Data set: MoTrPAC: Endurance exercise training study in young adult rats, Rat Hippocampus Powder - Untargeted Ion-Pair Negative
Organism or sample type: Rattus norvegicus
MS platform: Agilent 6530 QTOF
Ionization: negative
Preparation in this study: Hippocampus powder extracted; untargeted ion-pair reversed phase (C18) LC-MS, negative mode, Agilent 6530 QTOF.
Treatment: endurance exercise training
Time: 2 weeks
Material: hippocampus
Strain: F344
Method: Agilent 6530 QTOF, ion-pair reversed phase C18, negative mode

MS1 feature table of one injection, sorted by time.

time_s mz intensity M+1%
817 648.018 1.4e3 -
817 908.060 1.2e3 -
817 912.060 1.1e3 -
817 616.027 1.0e3 -
818 445.199 3.9e3 -
818 723.037 3.0e3 47
818 767.047 2.6e3 -
818 865.058 2.6e3 -
818 853.054 2.5e3 63
818 762.041 1.9e3 -
818 794.049 1.6e3 -
818 670.031 1.6e3 -
818 917.057 1.4e3 -
818 555.013 1.4e3 -
818 884.068 1.4e3 -
818 656.033 1.2e3 -
818 900.064 1.2e3 -
818 924.072 1.1e3 -
819 741.041 3.5e3 -
819 769.044 3.1e3 -
819 797.044 3.1e3 56
819 733.033 3.0e3 68
819 855.059 2.9e3 -
819 695.028 2.9e3 -
819 745.037 2.8e3 65
819 693.031 2.5e3 -
819 735.043 2.2e3 -
819 804.048 1.9e3 -
819 818.058 1.9e3 -
819 601.021 1.7e3 -
819 895.069 1.6e3 -
819 444.161 1.6e3 -
819 824.056 1.6e3 -
819 886.059 1.5e3 -
819 925.064 1.4e3 -
819 591.023 1.4e3 -
819 874.049 1.2e3 -
820 765.041 3.2e3 -
820 791.048 3.1e3 54
820 747.042 3.1e3 59
820 739.039 2.6e3 -
820 651.025 2.6e3 54
820 687.031 2.2e3 -
820 851.053 2.1e3 -
820 863.063 2.0e3 -
820 867.051 1.9e3 -
820 726.042 1.9e3 -
820 661.033 1.8e3 -
820 760.044 1.8e3 -
820 573.004 1.7e3 -
820 708.052 1.7e3 -
820 710.040 1.7e3 -
820 752.050 1.7e3 -
820 780.050 1.7e3 -
820 778.056 1.6e3 -
820 848.065 1.6e3 -
820 718.036 1.6e3 -
820 889.052 1.5e3 -
820 750.050 1.4e3 -
820 852.069 1.3e3 -
820 381.166 1.3e3 -
820 611.018 1.2e3 -
820 579.018 1.2e3 -
820 982.016 1.1e3 -
821 359.184 3.5e3 -
821 785.050 3.0e3 -
821 705.037 2.6e3 -
821 691.032 2.3e3 -
821 841.050 2.2e3 -
821 879.066 2.1e3 -
821 800.052 1.7e3 -
821 840.052 1.7e3 -
821 1122.999 1.6e3 -
821 891.058 1.6e3 -
821 667.025 1.6e3 -
821 597.018 1.4e3 -
821 912.071 1.4e3 -
821 634.024 1.3e3 -
821 714.042 1.3e3 -
821 951.066 1.2e3 -
821 898.063 1.1e3 -
821 430.291 1.1e3 -
822 761.041 2.9e3 -
822 773.043 2.6e3 -
822 829.056 2.3e3 70
822 697.030 1.9e3 -
822 629.026 1.8e3 -
822 738.045 1.7e3 -
822 860.066 1.5e3 -
822 678.037 1.5e3 -
822 666.032 1.4e3 -
822 599.013 1.4e3 -
822 680.028 1.3e3 -
823 795.046 3.2e3 55
823 868.064 2.7e3 -
823 783.049 2.5e3 -
823 699.035 2.1e3 -
823 844.058 2.0e3 -
823 764.036 1.8e3 -
823 804.057 1.8e3 -
823 856.060 1.6e3 -
823 872.054 1.6e3 -
823 808.055 1.6e3 -
823 812.054 1.6e3 -
823 593.020 1.4e3 -
823 882.065 1.3e3 -
823 607.031 1.3e3 -
823 896.058 1.2e3 -
823 930.082 1.1e3 -
823 621.010 1.1e3 -
823 947.075 1.0e3 -
824 715.039 3.5e3 45
824 757.525 2.8e3 66
824 701.028 2.8e3 -
824 749.049 2.6e3 -
824 753.037 2.2e3 -
824 705.023 2.1e3 -
824 659.033 2.0e3 -
824 834.050 1.9e3 -
824 766.048 1.8e3 -
824 655.018 1.8e3 -
824 694.049 1.6e3 -
824 842.048 1.6e3 -
824 897.065 1.5e3 -
824 595.019 1.2e3 -
824 668.025 1.1e3 -
825 744.048 1.8e3 -
825 651.020 1.8e3 -
825 833.047 1.7e3 -
825 770.060 1.7e3 -
825 822.056 1.6e3 -
825 871.048 1.6e3 -
825 720.039 1.5e3 -
825 870.062 1.5e3 -
825 887.066 1.4e3 89
825 919.062 1.3e3 72
825 595.999 1.2e3 -
825 629.019 1.2e3 -
825 710.051 1.2e3 -
825 539.011 1.1e3 -
826 838.544 4.8e3 58
826 525.343 3.7e3 41
826 796.496 2.3e3 62
826 673.016 2.2e3 -
826 697.020 2.2e3 -
826 756.045 2.2e3 -
826 820.065 1.8e3 -
826 835.570 1.7e3 -
826 661.020 1.6e3 -
826 832.062 1.5e3 -
826 902.063 1.4e3 -
826 925.648 1.3e3 -
826 642.033 1.2e3 -
826 832.593 1.1e3 -
826 916.058 1.0e3 -
827 823.047 2.2e3 -
827 779.039 2.1e3 -
827 995.658 2.0e3 -
827 677.026 1.9e3 -
827 679.019 1.9e3 -
827 685.022 1.7e3 -
827 567.390 1.6e3 -
827 754.046 1.5e3 -
827 623.019 1.5e3 -
827 686.039 1.5e3 -
827 804.529 1.4e3 -
827 750.043 1.4e3 -
827 752.042 1.3e3 -
827 643.014 1.3e3 -
827 846.071 1.2e3 -
827 63.993 1.2e3 -
827 632.024 1.2e3 -
827 937.067 1.1e3 -
827 680.044 1.1e3 -
827 646.033 1.0e3 -
828 743.035 2.4e3 -
828 742.047 1.9e3 -
828 834.062 1.9e3 -
828 726.052 1.6e3 -
828 854.060 1.5e3 -
828 772.044 1.5e3 -
828 762.056 1.5e3 -
828 143.991 1.4e3 -
828 844.066 1.4e3 -
828 696.037 1.4e3 -
828 793.523 1.4e3 -
828 704.045 1.3e3 -
828 848.057 1.3e3 -
828 933.057 1.2e3 59
828 627.014 1.2e3 -
829 850.066 1.8e3 -
829 689.029 1.8e3 -
829 784.058 1.7e3 -
829 760.034 1.5e3 -
829 712.412 1.4e3 -
829 866.073 1.1e3 -
829 959.054 1.1e3 -
829 923.063 1.1e3 -
830 786.052 1.8e3 -
830 794.060 1.5e3 -
830 682.025 1.5e3 -
830 897.048 1.2e3 -
830 915.047 1.1e3 -
831 733.033 2.3e3 -
831 496.306 2.2e3 -
831 826.042 1.7e3 -
831 863.047 1.6e3 -
831 811.058 1.5e3 -
831 635.010 1.5e3 -
831 828.048 1.4e3 -
831 645.024 1.4e3 -
831 754.055 1.3e3 -
831 768.056 1.3e3 -
831 914.069 1.3e3 -
831 873.057 1.2e3 -
831 892.071 1.1e3 -
831 617.016 1.1e3 -
832 231.943 2.4e3 -
832 657.018 1.5e3 -
832 746.027 1.5e3 -
832 514.360 1.3e3 -
832 860.052 1.2e3 -
833 316.921 2.7e3 -
833 766.036 1.6e3 -
833 623.009 1.4e3 -
833 806.044 1.4e3 -
833 864.068 1.4e3 -
833 848.046 1.3e3 -
833 676.037 1.2e3 -
834 367.212 4.0e3 -
834 763.032 1.4e3 -
834 880.070 1.4e3 -
834 748.055 1.2e3 -
834 639.001 1.0e3 -
835 862.079 1.4e3 -
835 859.044 1.3e3 -
835 597.012 1.2e3 -
835 845.043 1.1e3 -
835 888.067 1.0e3 -
835 708.037 1.0e3 -
836 473.220 2.9e3 41
836 744.033 1.4e3 -
836 836.050 1.3e3 -
836 721.031 1.3e3 -
836 770.037 1.1e3 -
837 830.139 1.3e3 -
837 878.064 1.3e3 -
837 1143.045 1.3e3 -
837 810.044 1.1e3 -
838 411.249 3.3e3 -
838 546.270 1.2e3 -
838 789.034 1.2e3 -
838 882.081 1.2e3 -
839 1087.044 1.8e3 -
839 730.034 1.7e3 -
839 794.045 1.2e3 -
839 806.050 1.0e3 -
839 900.064 1.0e3 -
840 825.053 1.1e3 -
840 736.039 1.0e3 -
841 1117.056 1.7e3 60
841 1138.061 1.0e3 -
842 1195.066 1.5e3 -
842 1157.061 1.3e3 -
842 1139.046 1.3e3 -
842 1059.047 1.2e3 -
842 993.039 1.1e3 -
843 826.786 4.8e3 -
843 486.876 2.7e3 -
843 1169.069 1.6e3 -
843 1049.046 1.6e3 -
843 1051.051 1.3e3 -
843 1018.067 1.3e3 -
843 1150.055 1.1e3 -
843 979.043 1.1e3 -
844 1137.055 1.8e3 -
844 1111.057 1.6e3 -
844 1148.072 1.5e3 -
844 1116.068 1.4e3 -
844 1009.038 1.3e3 -
844 1071.054 1.3e3 -
844 971.040 1.2e3 -
844 1182.072 1.2e3 -
844 1023.038 1.2e3 -
844 1114.070 1.1e3 -
844 1064.052 1.1e3 -
844 722.038 1.0e3 -
845 1033.039 1.7e3 -
845 1127.045 1.7e3 -
845 1130.067 1.3e3 -
845 1093.057 1.3e3 -
845 989.055 1.2e3 -
845 1198.072 1.2e3 -
845 1080.048 1.1e3 -
845 390.311 1.1e3 -
845 1164.055 1.1e3 -
845 1026.068 1.0e3 -
845 809.027 1.0e3 -
846 1067.047 1.6e3 -
846 1101.050 1.6e3 -
846 1187.070 1.5e3 -
846 1047.045 1.5e3 -
846 1019.049 1.3e3 -
846 799.021 1.2e3 -
846 925.034 1.2e3 -
846 947.029 1.1e3 -
846 1190.079 1.1e3 -
846 943.038 1.0e3 84
847 391.289 2.5e3 -
847 1165.058 1.9e3 -
847 1099.049 1.8e3 -
847 1127.061 1.7e3 -
847 1017.043 1.5e3 -
847 1021.046 1.4e3 -
847 1040.056 1.3e3 -
848 467.287 3.4e3 -
848 1038.024 2.4e3 -
848 1185.057 2.0e3 -
848 1151.047 1.9e3 -
848 1073.039 1.9e3 -
848 1161.056 1.9e3 -
848 1133.049 1.8e3 -
848 1149.052 1.8e3 -
848 1107.047 1.8e3 62
848 1091.044 1.7e3 -
848 1141.058 1.6e3 -
848 1029.037 1.5e3 -
848 1016.043 1.4e3 -
848 1072.043 1.1e3 -
848 956.042 1.1e3 -
848 481.300 1.0e3 -
849 960.041 1.2e3 -
849 964.019 1.1e3 -
849 1126.040 1.1e3 -
850 1032.047 1.4e3 -
850 987.026 1.4e3 -
851 401.898 3.9e3 -
851 1153.051 2.2e3 79
851 468.285 2.0e3 -
851 1113.050 1.9e3 -
851 1069.045 1.7e3 -
851 1109.046 1.7e3 -
851 1104.058 1.7e3 -
851 1045.043 1.5e3 -
851 982.033 1.5e3 -
851 1011.037 1.3e3 -
851 973.034 1.2e3 -
851 998.054 1.2e3 -
851 961.033 1.2e3 -
851 950.052 1.1e3 -
851 1008.065 1.0e3 -
852 979.022 1.2e3 -
852 898.027 1.1e3 -
852 896.997 1.0e3 -
853 1166.695 4.3e3 -
853 571.853 3.4e3 -
853 389.309 3.3e3 -
853 484.277 2.8e3 -
853 953.044 2.3e3 57
853 1187.052 2.1e3 -
853 1121.049 2.1e3 -
853 1097.044 2.0e3 -
853 1191.056 1.9e3 -
853 1146.065 1.9e3 -
853 1134.063 1.9e3 -
853 1128.069 1.8e3 -
853 1105.046 1.8e3 106
853 1093.046 1.8e3 102
853 1079.047 1.7e3 -
853 1063.033 1.6e3 -
853 1054.057 1.6e3 -
853 1168.071 1.6e3 -
853 1186.066 1.5e3 -
853 1010.037 1.2e3 -
853 996.043 1.1e3 -
853 965.035 1.1e3 -
853 939.030 1.1e3 -
853 977.023 1.1e3 -
853 415.354 1.0e3 -
854 741.808 4.6e3 -
854 1117.045 2.3e3 -
854 1135.047 1.9e3 -
854 1173.056 1.8e3 -
854 1184.070 1.8e3 -
854 1193.065 1.8e3 92
854 1108.064 1.8e3 -
854 1112.063 1.8e3 -
854 1065.041 1.8e3 -
854 1031.040 1.8e3 -
854 1181.054 1.7e3 110
854 1035.045 1.7e3 -
854 1114.056 1.7e3 -
854 1028.047 1.6e3 -
854 1166.064 1.6e3 -
854 1024.048 1.6e3 -
854 496.313 1.6e3 -
854 972.052 1.6e3 -
854 1059.039 1.5e3 -
854 993.035 1.5e3 -
854 1005.044 1.5e3 -
